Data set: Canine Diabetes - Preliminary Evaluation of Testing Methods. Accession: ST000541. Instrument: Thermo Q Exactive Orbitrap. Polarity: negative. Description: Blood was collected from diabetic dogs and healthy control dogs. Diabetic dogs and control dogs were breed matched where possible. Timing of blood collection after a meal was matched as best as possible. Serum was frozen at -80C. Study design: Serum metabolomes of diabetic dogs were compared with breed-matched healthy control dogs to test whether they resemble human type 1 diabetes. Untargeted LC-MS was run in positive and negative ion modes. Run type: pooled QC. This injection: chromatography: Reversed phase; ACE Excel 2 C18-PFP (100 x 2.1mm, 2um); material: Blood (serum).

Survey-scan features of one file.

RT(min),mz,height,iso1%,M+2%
16.15,146.0361,3.9e4,-,-
16.15,200.0941,3.8e4,-,-
16.15,170.0471,3.6e4,-,-
16.15,160.0516,3.4e4,-,-
16.16,90.0093,1.1e5,-,-
16.16,80.0249,3.4e4,-,-
16.17,740.5238,4.9e4,54,-
16.17,951.5240,5.4e4,-,-
16.18,186.0784,8.2e4,-,-
16.18,90.0093,8.0e4,-,-
16.18,189.0781,5.0e4,-,-
16.18,184.0628,4.2e4,-,-
16.18,202.0733,4.2e4,-,-
16.19,147.0673,6.5e4,-,-
16.19,198.0782,5.0e4,-,-
16.19,150.0671,4.8e4,-,-
16.19,117.0625,3.4e4,-,-
16.19,187.0623,3.3e4,-,-
16.20,90.0094,1.1e5,-,-
16.20,95.0249,5.0e4,-,-
16.20,155.0363,3.9e4,-,-
16.20,175.0623,6.4e4,-,-
16.22,116.8939,1.5e5,-,-
16.24,533.1816,5.8e4,-,-
16.24,116.7988,6.2e4,-,-
16.26,950.5221,7.9e4,-,-
16.28,117.0602,1.5e5,13,13
16.28,116.7950,1.1e5,-,-
16.28,186.0784,7.8e4,-,-
16.28,158.0471,6.0e4,-,-
16.28,169.0519,3.9e4,-,-
16.28,144.0565,3.8e4,-,-
16.28,187.0624,3.7e4,-,-
16.28,173.0467,3.5e4,-,-
16.28,164.0466,3.3e4,-,-
16.29,117.0624,1.1e5,-,-
16.29,146.0360,3.7e4,-,-
16.30,132.0566,2.3e5,-,-
16.30,148.0517,1.5e5,-,-
16.30,159.0675,1.2e5,-,-
16.30,147.0675,1.0e5,-,-
16.30,134.0724,9.1e4,-,-
16.30,104.0252,9.1e4,-,-
16.30,175.0624,7.6e4,-,-
16.30,150.0672,7.5e4,-,-
16.30,198.0783,7.1e4,-,-
16.30,184.0629,7.0e4,-,-
16.30,155.0363,6.9e4,-,-
16.30,121.0406,5.7e4,-,-
16.30,141.0207,5.1e4,-,-
16.30,162.0672,4.7e4,-,-
16.30,170.0471,4.6e4,-,-
16.30,156.0566,4.0e4,-,-
16.30,190.0734,4.0e4,-,-
16.30,196.9718,3.9e4,-,-
16.30,182.0472,3.9e4,-,-
16.30,150.0308,3.7e4,-,-
16.30,146.0549,3.6e4,-,-
16.30,213.0894,3.6e4,-,-
16.30,135.0312,3.5e4,-,-
16.30,188.0577,3.4e4,-,-
16.30,210.0784,3.4e4,-,-
16.31,116.7982,9.8e4,-,-
16.31,116.8954,1.4e5,-,-
16.31,90.0093,6.8e4,-,-
16.31,80.0250,3.5e4,-,-
16.31,104.0252,6.0e4,-,-
16.31,150.0672,5.9e4,-,-
16.31,175.0625,5.5e4,-,-
16.31,134.0724,5.2e4,-,-
16.31,155.0364,4.2e4,-,-
16.31,95.0249,3.9e4,-,-
16.31,144.0567,3.7e4,-,-
16.31,113.0355,3.5e4,-,-
16.32,186.0785,7.7e4,-,-
16.32,177.0782,5.0e4,-,-
16.32,141.0207,4.6e4,-,-
16.32,184.0631,4.5e4,-,-
16.32,198.0781,4.5e4,-,-
16.32,202.0735,3.8e4,-,-
16.32,164.0466,3.8e4,-,-
16.32,83.9301,3.4e4,-,-
16.36,112.9987,8.5e4,-,-
16.36,116.9618,1.6e5,-,-
16.38,116.8951,1.5e5,-,-
16.38,880.6009,1.5e5,-,-
16.40,174.9263,3.7e4,-,-
16.40,125.9000,1.1e5,-,-
16.40,134.0725,4.6e4,-,-
16.40,160.0627,4.5e4,-,-
16.40,184.0626,3.8e4,-,-
16.40,202.0731,3.5e4,-,-
16.41,90.0093,5.9e4,-,-
16.41,104.0251,4.2e4,-,-
16.42,112.9988,9.2e4,-,-
16.42,82.0294,3.6e4,-,-
16.44,223.7983,4.3e4,-,-
16.45,122.0360,1.9e5,-,-
16.45,186.0785,9.2e4,-,-
16.45,104.0252,8.4e4,-,-
16.45,175.0624,6.7e4,-,-
16.45,134.0724,6.4e4,-,-
16.45,144.0566,5.0e4,-,-
16.45,177.0782,5.0e4,-,-
16.45,161.0467,4.9e4,-,-
16.45,150.0671,4.8e4,-,-
16.45,82.0293,4.2e4,-,-
16.45,173.0829,4.1e4,-,-
16.45,184.0629,4.0e4,-,-
16.45,97.0406,3.9e4,-,-
16.45,113.0354,3.8e4,-,-
16.45,146.0722,3.6e4,-,-
16.45,210.0785,3.6e4,-,-
16.45,147.0675,7.1e4,-,-
16.45,125.0358,4.2e4,-,-
16.45,190.0736,4.0e4,-,-
16.45,198.0784,4.0e4,-,-
16.45,189.0780,3.9e4,-,-
16.45,162.0673,3.7e4,-,-
16.45,108.0567,3.6e4,-,-
16.45,121.0405,3.5e4,-,-
16.45,173.0466,3.4e4,-,-
16.45,160.0516,3.4e4,-,-
16.46,90.0093,1.2e5,-,-
16.46,80.0250,3.4e4,-,-
16.47,881.6062,5.3e4,-,-
16.49,116.8946,1.4e5,-,-
16.49,922.5796,4.3e4,-,-
16.50,922.4909,7.8e4,68,-
16.50,117.0605,1.6e5,-,-
16.51,205.9371,1.4e5,-,-
16.51,116.7946,1.2e5,-,-
16.52,203.9392,2.1e5,-,-
16.52,123.9019,1.6e5,-,-
16.52,162.0673,3.7e4,-,-
16.53,143.0364,1.1e5,-,-
16.53,186.0786,7.9e4,-,-
16.53,150.0672,6.0e4,-,-
16.53,144.0566,3.8e4,-,-
16.53,156.0567,3.7e4,-,-
16.53,169.0521,3.4e4,-,-
16.53,177.0782,3.4e4,-,-
16.53,90.0094,9.5e4,-,-
16.54,112.9986,9.6e4,-,-
16.55,538.1274,3.7e4,-,-
16.56,157.0519,2.5e5,-,-
16.56,118.0409,2.3e5,-,-
16.56,133.0519,2.1e5,-,-
16.56,148.0517,2.0e5,-,-
16.56,124.0516,1.9e5,-,-
16.56,121.0520,1.7e5,-,-
16.56,171.0675,1.6e5,-,-
16.56,159.0675,1.5e5,-,-
16.56,104.0252,1.5e5,-,-
16.56,108.0202,1.4e5,-,-
16.56,186.0784,1.4e5,-,-
16.56,107.0250,1.3e5,-,-
16.56,147.0675,1.2e5,-,-
16.56,134.0724,1.1e5,-,-
16.56,172.0629,1.0e5,-,-
16.56,150.0671,9.9e4,-,-
16.56,194.9736,9.8e4,-,-
16.56,175.0625,9.6e4,-,-
16.56,123.0564,9.3e4,-,-
16.56,198.0784,9.2e4,-,-
16.56,155.0364,8.9e4,-,-
16.56,138.0672,8.8e4,-,-
16.56,158.0470,8.8e4,-,-
16.56,142.0409,8.8e4,-,-
16.56,191.0575,8.7e4,-,-
16.56,184.0627,8.5e4,-,-
16.56,144.0566,8.2e4,-,-
16.56,177.0781,7.9e4,-,-
16.56,120.0203,7.7e4,-,-
16.56,119.0248,7.1e4,-,-
16.56,169.0519,6.7e4,-,-
16.56,189.0780,6.6e4,-,-
16.56,202.0734,6.6e4,-,-
16.56,141.0207,6.6e4,-,-
16.56,173.0828,6.6e4,-,-
16.56,162.0673,6.2e4,-,-
16.56,164.0465,6.0e4,-,-
16.56,160.0629,5.9e4,-,-
16.56,95.0249,5.9e4,-,-
16.56,170.0470,5.6e4,-,-
16.56,161.0830,5.5e4,-,-
16.56,121.0405,5.5e4,-,-
16.56,147.0312,5.5e4,-,-
16.56,196.0627,5.4e4,-,-
16.56,160.0517,5.3e4,-,-
16.56,182.0473,5.2e4,-,-
16.56,196.9718,5.2e4,-,-
16.56,187.0624,5.1e4,-,-
16.56,210.0783,5.1e4,-,-
16.56,135.0678,5.0e4,-,-
16.56,113.0354,5.0e4,-,-
16.56,190.0734,4.8e4,-,-
16.56,173.0467,4.8e4,-,-
16.56,146.0363,4.8e4,-,-
16.56,216.0890,4.7e4,-,-
16.56,133.0407,4.4e4,-,-
16.56,108.0567,4.3e4,-,-
16.56,225.0889,4.2e4,-,-
16.56,146.0724,4.2e4,-,-
16.56,111.0197,4.1e4,-,-
16.56,127.0518,3.9e4,-,-
16.56,174.0784,3.7e4,-,-
16.56,80.0249,3.7e4,-,-
16.56,183.0675,3.7e4,-,-
16.56,150.0308,3.5e4,-,-
16.56,159.0311,3.4e4,-,-
16.56,167.0366,3.4e4,-,-
16.56,766.5391,9.2e4,-,-
16.56,918.5475,4.5e4,-,-
16.57,788.5436,4.6e4,-,-
16.58,121.0404,3.4e4,-,-
16.61,107.0441,2.1e5,-,-
16.61,90.0093,1.2e5,-,-
16.61,104.0251,9.1e4,-,-
16.61,108.0202,7.3e4,-,-
16.61,95.0248,6.4e4,-,-
16.61,186.0783,5.4e4,-,-
16.61,172.0628,5.2e4,-,-
16.61,191.0573,4.7e4,-,-
16.61,82.0294,4.4e4,-,-
16.61,97.0406,4.1e4,-,-
16.62,926.5213,8.8e4,-,-
16.62,117.0604,1.5e5,12,-
16.63,116.7951,1.2e5,-,-
16.63,767.5427,4.7e4,-,-
16.63,117.0631,7.1e4,-,-
16.63,148.0517,6.9e4,-,-
16.63,159.0674,6.1e4,-,-
16.63,147.0674,5.0e4,-,-
16.64,90.0093,5.4e4,-,-
16.64,116.8949,1.5e5,-,-
16.65,83.9300,3.4e4,-,-
16.66,832.6019,2.1e5,-,-
16.66,814.5643,3.4e4,-,-
16.67,747.5666,3.4e4,-,-
16.67,108.0203,4.2e4,-,-
16.67,147.0674,3.9e4,-,-
16.67,123.0565,3.9e4,-,-
16.67,166.0403,3.6e4,-,-
16.67,172.0629,3.6e4,-,-
16.67,134.0725,3.6e4,-,-
16.67,186.0785,3.4e4,-,-
16.68,116.8951,1.3e5,-,-
16.68,136.0514,7.8e4,-,-
16.68,107.0250,4.6e4,-,-
16.68,159.0675,4.1e4,-,-
16.68,91.0216,6.2e4,-,-
16.68,240.0599,5.6e4,-,-
16.68,223.0280,3.7e4,-,-
16.68,655.1591,1.4e5,58,48
16.68,167.0369,4.1e4,-,-
16.69,117.0596,9.5e4,-,-
16.69,116.7958,9.1e4,-,-
16.70,116.9621,1.5e5,-,-
16.70,904.5295,3.9e4,-,-
16.71,116.8944,1.5e5,-,-
16.71,108.0201,4.1e4,-,-
16.71,121.0520,3.5e4,-,-
16.72,774.5305,4.0e4,-,-
16.72,83.9299,3.5e4,-,-
16.73,98.9389,2.2e5,-,-
16.73,123.0564,3.5e4,-,-
16.75,212.9790,6.4e4,-,-
16.75,927.5248,5.7e4,-,-
16.75,98.9389,2.2e5,-,-
16.75,116.9617,1.6e5,-,-
16.76,117.0607,1.1e5,-,-
16.76,116.7947,6.9e4,-,-
16.76,116.7984,7.0e4,-,-
16.80,150.9978,3.7e4,-,-
16.80,871.5543,3.5e4,-,-
16.80,148.9387,9.7e4,-,-
16.80,89.0239,6.7e4,-,-
16.81,114.0196,3.8e4,-,-
16.82,116.7961,6.4e4,-,-
16.82,83.9300,4.0e4,-,-
16.83,844.5619,5.1e4,-,-
16.83,150.9343,4.8e4,-,-
16.84,201.9062,4.9e4,-,-
16.84,137.9864,5.9e4,-,-
16.84,142.0409,5.9e4,-,-
16.84,117.0595,4.8e4,-,-
16.84,155.8741,4.3e4,-,-
16.84,93.0203,3.9e4,-,-
16.85,113.9890,1.8e5,-,-
16.85,903.5241,6.4e4,-,-
16.85,116.7959,5.6e4,-,-
16.85,158.0471,3.6e4,-,-
16.86,174.9262,3.8e4,-,-
16.86,874.4903,1.2e5,-,-
16.86,213.0151,1.2e5,-,-
16.86,82.9714,5.7e4,-,-
16.86,354.8287,3.5e4,-,-
16.87,176.8841,8.9e4,-,-
16.87,839.6014,6.7e4,-,-
16.87,128.9285,5.2e4,-,-
16.87,117.0621,4.8e4,-,-
16.87,138.8601,8.9e4,-,-
16.87,174.8870,2.4e5,-,-
16.87,155.8657,6.1e4,-,-
16.87,83.9300,3.8e4,-,-
16.88,169.8340,1.4e5,-,-
16.88,116.9634,1.4e5,-,-
16.88,902.5213,1.1e5,-,-
16.88,885.5497,4.4e4,-,-
16.88,901.5088,4.4e4,-,-
16.88,210.8209,6.2e4,-,-
16.88,195.9057,4.1e4,-,-
16.89,80.9744,1.2e5,-,-
16.89,168.9893,6.2e4,-,-
16.89,162.8424,3.4e4,-,-
16.89,898.5792,6.3e4,-,-
16.89,872.4773,3.8e4,61,-
16.90,112.9987,1.6e5,-,-
16.90,167.8366,1.2e5,-,-
16.91,805.5781,1.2e5,-,-
16.91,141.0670,4.6e4,-,-
16.91,293.1766,3.5e4,-,-
16.91,119.9241,3.3e4,-,-
16.91,801.5484,1.4e5,-,-
16.91,794.5349,3.5e4,-,-
16.91,208.8247,7.6e4,-,-
16.91,165.8945,4.2e4,-,-
16.92,127.0148,6.1e4,-,-
16.92,117.0609,3.7e4,-,-
16.92,184.8968,6.8e4,-,-
16.93,162.9824,1.7e5,-,-
16.93,153.8684,8.7e4,-,-
16.93,171.8314,7.5e4,-,-
16.93,137.9668,4.9e4,-,-
16.93,195.8109,4.6e4,-,-
16.93,841.5820,3.6e4,-,-
16.94,340.8592,4.4e4,-,-
16.94,92.0066,1.9e5,-,-
16.94,900.5059,7.1e4,-,-
16.94,197.8078,5.5e4,-,-
16.94,816.5794,5.0e4,-,-
16.95,138.9706,3.8e4,-,-
16.95,121.9047,3.4e4,-,-
16.95,170.9443,3.4e4,-,-
16.95,875.4933,7.6e4,-,-
16.96,820.5597,5.9e4,-,-
16.96,197.9631,4.0e4,-,-
16.96,116.7951,8.3e4,-,-
16.96,130.8780,5.2e4,-,-
16.97,118.9922,6.9e4,-,-
16.97,159.9391,2.3e5,-,-
16.97,117.0603,9.7e4,8,-
16.97,840.5863,6.3e4,-,-
16.97,158.9409,5.0e4,-,-
16.98,196.0250,7.4e4,-,-
16.98,116.7983,7.1e4,-,-
16.98,856.6008,1.9e5,-,-
16.98,806.5819,4.1e4,-,-
16.98,250.8873,3.7e4,-,-
16.99,98.9389,2.3e5,-,-
16.99,812.5822,8.0e4,59,-
16.99,262.9112,7.7e4,-,-
16.99,129.9758,2.3e5,-,-
16.99,138.8906,1.4e5,-,-
16.99,182.8999,1.2e5,-,-
16.99,870.5484,8.4e4,47,-
16.99,121.9997,1.2e5,-,-
16.99,119.9469,6.4e4,-,-
16.99,180.8399,5.9e4,-,-
16.99,538.1273,4.1e4,-,-
16.99,241.0565,3.4e4,-,-
17.00,161.9353,1.3e5,-,-
17.00,140.8873,4.6e4,-,-
17.00,818.5465,4.0e4,71,-
17.00,116.8950,1.5e5,-,-
17.00,838.5981,1.3e5,-,-
17.00,857.6057,7.5e4,38,-
17.00,896.5634,4.6e4,-,-
17.00,178.8423,1.0e5,-,-
17.00,833.6072,7.2e4,38,-
17.00,83.9301,3.8e4,-,-
17.00,825.5489,3.6e4,-,-
17.02,174.0785,2.5e5,-,-
17.02,176.0577,2.5e5,-,-
17.02,148.0394,2.4e5,-,-
17.02,135.0675,2.4e5,-,-
17.02,173.0588,2.2e5,-,-
17.02,82.0405,2.1e5,-,-
17.02,137.0468,2.1e5,-,-
17.02,123.0438,1.8e5,-,-
17.02,173.0715,1.8e5,-,-
17.02,148.0628,1.8e5,-,-
17.02,151.0260,1.7e5,-,-
17.02,126.0309,1.7e5,-,-
17.02,185.0713,1.7e5,-,-
17.02,162.0553,1.6e5,-,-
17.02,150.0550,1.5e5,-,-
17.02,173.0351,1.5e5,-,-
17.02,175.0508,1.4e5,-,-
